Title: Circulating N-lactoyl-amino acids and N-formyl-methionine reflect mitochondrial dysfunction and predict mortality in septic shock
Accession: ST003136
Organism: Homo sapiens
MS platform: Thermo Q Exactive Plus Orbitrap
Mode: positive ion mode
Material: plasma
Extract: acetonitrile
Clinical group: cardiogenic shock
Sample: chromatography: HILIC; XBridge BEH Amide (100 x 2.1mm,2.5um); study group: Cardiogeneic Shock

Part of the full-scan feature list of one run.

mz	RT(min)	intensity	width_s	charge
350.154	5.26	1.7e6	6	1
280.139	5.28	8.7e6	5	1
269.124	5.28	8.1e6	5	1
286.159	5.28	5.8e6	5	1
169.036	5.30	2.3e7	5	1
245.161	5.30	1.4e7	6	1
134.081	5.32	4.7e6	9	1
295.129	5.32	2.8e6	5	1
346.222	5.32	1.5e6	5	1
90.055	5.34	7.4e6	5	1
203.053	5.34	7.1e6	5	1
122.081	5.34	6.1e6	5	1
209.073	5.34	5.1e6	5	-
131.118	5.34	3.8e6	8	1
417.198	5.34	3.5e6	5	1
148.043	5.34	2.4e6	6	1
117.066	5.34	1.7e6	6	1
233.063	5.34	1.7e6	5	-
344.207	5.34	1.7e6	5	1
277.089	5.36	4.8e6	4	-
119.073	5.36	2.3e6	6	-
273.108	5.38	1.2e7	5	1
143.082	5.38	1.2e7	5	1
166.086	5.38	1.0e7	5	1
293.063	5.38	4.7e6	5	-
219.027	5.38	2.5e6	4	1
86.060	5.38	2.3e6	5	-
225.047	5.38	2.0e6	4	-
129.066	5.40	2.0e6	5	-
181.037	5.42	3.5e6	5	-
96.928	5.44	4.3e6	5	-
182.058	5.44	2.9e6	8	-
156.042	5.44	1.7e6	13	-
316.920	5.47	1.9e6	12	1
218.943	5.47	1.7e6	14	-
330.819	5.47	1.6e6	14	-
568.783	5.47	1.5e6	10	1
136.940	5.49	2.7e8	13	1
234.917	5.49	1.2e8	10	1
332.894	5.49	9.2e7	9	1
176.875	5.49	7.9e7	14	1
430.871	5.49	1.7e7	8	1
290.884	5.49	1.3e7	12	1
528.848	5.49	1.2e7	7	1
626.825	5.49	7.8e6	6	1
372.829	5.49	7.5e6	10	1
96.928	5.49	5.4e6	12	-
470.806	5.49	3.3e6	10	1
192.907	5.49	3.0e6	12	-
336.890	5.49	2.8e6	9	1
274.852	5.49	2.4e6	14	-
666.760	5.49	2.1e6	8	1
334.874	5.49	1.9e6	10	-
238.913	5.49	1.9e6	10	-
724.802	5.49	1.8e6	6	1
140.936	5.49	1.6e6	13	-
94.930	5.51	3.4e7	10	-
364.931	5.51	1.2e7	6	1
361.921	5.51	3.6e6	6	1
560.885	5.51	3.2e6	6	-
462.908	5.51	3.0e6	6	-
263.944	5.51	2.9e6	6	-
119.925	5.51	2.6e6	10	-
658.862	5.51	2.5e6	6	1
132.066	5.51	2.1e6	5	-
168.977	5.53	5.0e7	6	-
93.065	5.53	1.7e7	6	-
165.967	5.53	1.4e7	6	1
266.954	5.53	1.0e7	6	1
170.975	5.53	7.3e6	5	-
90.055	5.53	4.0e6	6	1
298.990	5.53	2.0e6	5	-
322.920	5.53	1.9e6	6	-
396.967	5.53	1.8e6	5	-
246.004	5.55	1.3e7	6	1
208.048	5.55	7.3e6	8	1
343.981	5.55	5.6e6	7	1
441.958	5.55	1.8e6	7	1
170.033	5.57	3.7e7	5	1
132.077	5.57	3.0e7	6	1
207.989	5.57	2.0e7	6	1
170.092	5.57	8.1e6	13	1
173.052	5.57	6.2e6	5	-
305.966	5.57	3.8e6	5	-
211.007	5.57	3.1e6	6	1
152.022	5.57	2.4e6	5	-
76.076	5.59	6.8e6	3	-
114.032	5.61	4.1e7	6	1
298.045	5.61	2.5e6	6	1
189.100	5.61	1.8e6	5	-
307.102	5.61	1.6e6	3	-
200.068	5.63	1.7e8	6	1
209.125	5.63	8.5e7	5	1
140.995	5.63	1.0e7	6	1
361.173	5.63	5.6e6	5	1
370.230	5.63	5.1e6	5	1
195.977	5.65	2.0e6	6	-
162.113	5.67	5.6e8	6	1
171.169	5.67	2.0e8	6	1
151.144	5.67	2.5e7	6	1
323.218	5.67	1.1e7	5	1
120.066	5.67	7.7e6	6	1
332.274	5.67	7.0e6	5	1
165.131	5.67	3.6e6	3	1
237.181	5.67	2.6e6	5	-
170.163	5.67	2.0e6	6	-
163.110	5.67	2.0e6	6	-
102.055	5.67	1.6e6	6	-
204.978	5.69	3.8e6	5	-
132.077	5.69	3.8e6	6	-
317.056	5.69	1.9e6	6	-
129.066	5.71	1.2e8	5	1
83.060	5.71	7.8e6	3	-
144.102	5.71	1.9e6	6	-
153.158	5.73	3.3e7	3	-
144.928	5.73	1.8e7	3	-
173.030	5.73	1.8e7	3	-
151.048	5.73	1.3e7	5	-
189.004	5.73	4.8e6	5	-
160.901	5.73	3.0e6	3	-
78.956	5.73	2.9e6	5	-
218.943	5.73	2.4e6	5	-
300.946	5.73	2.3e6	3	-
192.074	5.73	2.0e6	6	-
284.972	5.75	2.7e7	7	1
184.094	5.75	2.1e7	7	1
122.010	5.75	1.6e7	5	-
202.969	5.75	1.1e7	7	1
120.966	5.75	8.9e6	7	-
193.151	5.75	7.5e6	7	-
191.114	5.75	5.7e6	5	-
175.140	5.75	3.7e6	5	-
98.058	5.75	3.3e6	5	-
337.036	5.75	2.8e6	3	-
244.006	5.75	1.6e6	5	-
390.936	5.75	1.6e6	7	-
307.971	5.75	1.5e6	5	-
120.003	5.76	9.7e6	5	-
366.975	5.76	8.3e6	8	1
286.016	5.76	7.9e6	5	-
284.009	5.76	5.6e6	5	1
448.978	5.76	5.5e6	9	1
266.098	5.76	4.8e6	7	1
530.981	5.76	2.8e6	9	1
368.019	5.76	2.1e6	5	-
450.022	5.76	2.1e6	6	-
204.013	5.76	2.1e6	5	-
309.977	5.76	2.1e6	5	-
275.154	5.76	1.8e6	7	-
532.025	5.76	1.7e6	6	-
448.015	5.76	1.6e6	5	-
612.984	5.76	1.5e6	9	-
268.987	5.78	3.9e6	33	-
254.983	5.78	2.6e6	33	1
186.987	5.78	2.3e6	24	-
104.992	5.80	3.8e8	18	1
598.014	5.80	5.2e6	17	1
269.014	5.80	2.7e6	8	-
353.006	5.80	2.6e6	21	1
568.491	5.80	1.8e6	16	-
186.995	5.82	2.6e8	34	1
679.014	5.82	2.0e7	16	1
146.019	5.82	1.5e7	34	-
761.016	5.82	1.2e7	14	1
843.020	5.82	8.1e6	13	1
526.988	5.82	7.9e6	14	1
567.990	5.82	7.6e6	16	1
608.991	5.82	5.4e6	10	1
866.981	5.82	4.8e6	16	1
649.993	5.82	4.2e6	10	1
925.023	5.82	3.5e6	10	1
690.994	5.82	3.3e6	10	1
731.995	5.82	2.4e6	8	1
517.012	5.82	2.4e6	16	-
948.984	5.82	2.3e6	14	1
743.976	5.82	2.1e6	17	1
485.986	5.82	1.9e6	9	-
527.490	5.82	1.9e6	16	-
609.493	5.82	1.5e6	14	2
365.105	5.84	3.4e6	6	-
350.993	5.84	2.1e6	10	-
229.155	5.86	4.1e6	6	-
251.137	5.86	2.0e6	6	-
267.110	5.86	2.0e6	5	-
187.004	5.86	1.6e6	10	-
186.988	5.88	2.2e6	31	-
191.040	5.90	2.8e7	6	1
169.058	5.90	1.7e7	6	1
147.076	5.90	1.0e7	6	1
355.046	5.90	8.5e6	6	1
273.043	5.90	7.7e6	6	1
437.049	5.90	4.6e6	6	1
519.053	5.90	3.9e6	7	1
601.055	5.90	3.2e6	7	1
295.025	5.90	2.4e6	6	-
213.022	5.90	2.1e6	6	-
151.048	5.90	1.8e6	6	-
683.059	5.90	1.8e6	7	1
379.008	5.90	1.8e6	6	-
625.016	5.90	1.5e6	5	-
104.989	5.94	2.7e6	13	-
200.041	5.94	2.4e6	8	-
178.059	5.94	1.9e6	11	-
156.077	5.94	1.9e6	9	-
144.985	5.96	4.2e6	14	-
153.024	5.97	7.2e6	7	-
150.014	5.97	4.4e6	7	-
317.030	5.97	2.8e6	7	-
235.027	5.97	1.5e6	7	-
314.020	5.97	1.5e6	7	-
104.107	5.99	5.1e6	6	-
177.025	5.99	2.7e6	7	-
280.092	5.99	2.7e6	6	-
269.013	5.99	2.6e6	23	-
146.118	6.01	8.1e6	6	1
168.100	6.01	2.8e6	6	-
250.103	6.01	1.9e6	6	-
128.954	6.03	1.4e8	21	-
250.949	6.07	1.3e7	26	-
220.067	6.09	4.3e6	6	1
192.024	6.09	2.8e6	5	-
234.918	6.09	2.8e6	16	-
170.092	6.09	2.6e6	6	1
214.006	6.09	2.3e6	5	-
148.060	6.09	1.7e6	5	-
384.073	6.09	1.6e6	6	-
214.056	6.09	1.5e6	8	-
198.085	6.11	5.0e6	6	-
316.921	6.11	4.0e6	23	-
176.103	6.11	1.9e6	6	-
302.070	6.11	1.7e6	6	-
160.133	6.13	1.6e7	6	1
210.957	6.13	3.5e6	25	-
182.115	6.13	2.2e6	5	-
264.118	6.13	1.9e6	7	-
129.957	6.13	1.6e6	34	-
226.988	6.19	6.6e7	34	1
332.952	6.19	6.5e6	33	-
144.985	6.19	4.9e6	18	1
480.927	6.19	4.7e6	23	1
414.955	6.19	3.4e6	23	1
376.942	6.19	2.3e6	33	-
603.931	6.19	2.0e6	21	1
186.988	6.19	1.6e6	8	-
270.977	6.19	1.5e6	32	-
398.924	6.20	4.1e6	26	1
714.955	6.20	2.4e6	10	1
890.942	6.20	2.1e6	9	1
685.934	6.20	1.6e6	21	-
268.999	6.22	4.9e8	33	1
104.992	6.22	3.8e8	11	-
351.001	6.22	1.4e8	33	1
433.004	6.22	1.1e8	9	1
515.008	6.22	7.1e7	8	1
292.960	6.22	6.4e7	32	1
597.010	6.22	3.9e7	8	1
374.962	6.22	3.7e7	32	1
538.969	6.22	3.3e7	9	1
456.966	6.22	2.8e7	32	1
620.971	6.22	2.1e7	9	1
679.013	6.22	2.1e7	8	1
702.975	6.22	1.5e7	9	1
761.016	6.22	1.2e7	8	1
784.977	6.22	1.1e7	8	1
526.988	6.22	8.9e6	8	-
567.989	6.22	8.2e6	8	1
843.020	6.22	7.4e6	8	1
497.967	6.22	6.7e6	9	1
644.933	6.22	5.9e6	21	1
579.970	6.22	5.8e6	8	1
866.981	6.22	5.7e6	8	1
562.930	6.22	5.3e6	22	1
726.936	6.22	4.4e6	22	1
661.973	6.22	4.3e6	8	1
509.948	6.22	4.3e6	21	-
496.958	6.22	4.3e6	22	-
808.939	6.22	4.3e6	11	1
550.949	6.22	4.1e6	20	-
649.992	6.22	3.8e6	7	1
632.952	6.22	3.7e6	10	1
516.987	6.22	3.6e6	9	1
690.994	6.22	3.5e6	7	1
591.951	6.22	3.4e6	22	1
673.954	6.22	3.3e6	8	1
925.022	6.22	3.1e6	7	1
948.984	6.22	2.9e6	7	1
755.957	6.22	2.9e6	7	1
485.986	6.22	2.8e6	7	1
468.946	6.22	2.7e6	18	1
731.996	6.22	2.6e6	7	2
527.490	6.22	2.6e6	6	-
390.994	6.22	2.5e6	32	1
568.491	6.22	2.4e6	8	1
458.945	6.22	2.3e6	31	1
472.997	6.22	2.3e6	32	1
578.961	6.22	2.2e6	22	-
188.999	6.22	2.2e6	33	-
521.928	6.22	2.1e6	20	-
622.951	6.22	2.0e6	22	1
539.470	6.22	1.9e6	7	-
825.979	6.22	1.9e6	6	1
796.958	6.22	1.8e6	7	1
837.960	6.22	1.8e6	7	2
580.472	6.22	1.6e6	8	2
621.473	6.22	1.5e6	7	-
608.991	6.24	5.5e6	7	1
743.976	6.24	3.2e6	7	1
540.948	6.24	1.9e6	32	1
168.946	6.28	2.6e6	5	-
463.016	6.28	2.1e6	3	-
274.910	6.28	1.5e6	5	-
359.031	6.30	2.5e7	6	1
203.053	6.30	1.4e7	5	1
381.013	6.30	9.8e6	5	1
421.005	6.30	2.3e6	5	-
192.074	6.30	2.1e6	12	-
244.079	6.30	1.5e6	5	-
315.068	6.32	1.1e8	5	1
337.049	6.32	5.1e7	5	1
365.105	6.32	2.2e7	5	1
170.092	6.32	1.7e7	16	-
629.127	6.32	3.2e6	4	1
169.058	6.32	3.2e6	7	-
651.109	6.32	2.9e6	5	1
293.098	6.32	2.3e6	5	1
673.091	6.32	1.9e6	5	-
198.085	6.32	1.9e6	7	1
129.066	6.34	1.9e6	6	-
156.077	6.36	1.5e7	14	1
377.146	6.36	6.5e6	6	-
178.059	6.36	3.8e6	12	1
110.071	6.36	2.3e6	14	1
162.112	6.40	3.4e6	17	1
393.119	6.44	1.5e6	11	-
372.190	6.46	1.6e6	10	-
276.119	6.52	4.5e6	5	1
164.921	6.52	2.7e6	6	-
129.066	6.52	2.5e6	19	-
118.086	6.52	1.6e6	18	1
293.098	6.54	1.0e8	5	1
235.092	6.54	1.6e7	5	1
315.080	6.54	1.2e7	5	1
147.076	6.54	6.4e6	7	1
142.939	6.54	6.3e6	5	-
130.050	6.54	4.6e6	7	1
249.108	6.54	4.2e6	5	1
262.888	6.54	2.9e6	5	-
160.060	6.54	2.0e6	5	-
229.118	6.56	1.4e7	6	1
143.118	6.56	1.9e6	10	1
156.077	6.60	9.5e6	5	1
110.071	6.60	1.5e6	5	-
337.061	6.64	2.7e6	4	-
315.080	6.66	3.0e8	14	1
187.071	6.66	4.1e6	7	1
159.076	6.66	1.5e6	8	-
189.087	6.68	1.2e7	7	1
235.092	6.68	6.5e6	10	1
102.055	6.68	3.1e6	5	-
645.118	6.68	1.9e6	8	1
351.150	6.68	1.8e6	5	-
346.009	6.68	1.6e6	22	-
293.098	6.70	1.3e9	7	1
623.135	6.70	2.4e7	6	1
160.060	6.70	2.2e7	7	1
132.066	6.70	8.8e6	7	-
247.092	6.70	7.6e6	7	1
186.539	6.70	2.7e6	6	-
953.173	6.70	1.7e6	6	1
114.055	6.70	1.4e6	7	-
331.045	6.72	3.0e8	6	1
661.082	6.72	3.0e7	5	1
372.071	6.72	2.0e7	6	1
496.063	6.72	1.1e7	5	2
353.027	6.72	1.0e7	7	1
391.066	6.72	6.3e6	6	1
335.038	6.72	5.8e6	6	1
147.076	6.86	2.9e6	8	1
129.066	6.86	1.6e6	6	-
170.092	6.88	7.7e6	29	-
130.050	6.88	2.0e6	41	1
337.172	6.92	3.7e6	6	1
343.192	6.92	2.6e6	6	1
295.150	6.96	4.6e6	8	1
301.170	6.96	3.1e6	8	1
156.077	7.04	6.4e6	22	1
309.166	7.04	2.6e6	5	1
315.186	7.04	1.8e6	5	1
241.031	7.06	8.1e6	13	1
263.013	7.06	2.9e6	13	1
278.987	7.06	1.8e6	9	1
203.150	7.55	5.9e7	9	1
189.135	7.98	2.8e6	11	1
118.086	8.00	1.6e6	82	-
205.155	8.04	3.4e6	12	1
175.119	8.12	1.0e8	17	1
84.081	8.12	2.5e6	5	-
130.098	8.12	2.1e6	12	1
161.128	8.18	7.2e6	15	1
189.160	8.20	3.0e7	9	1
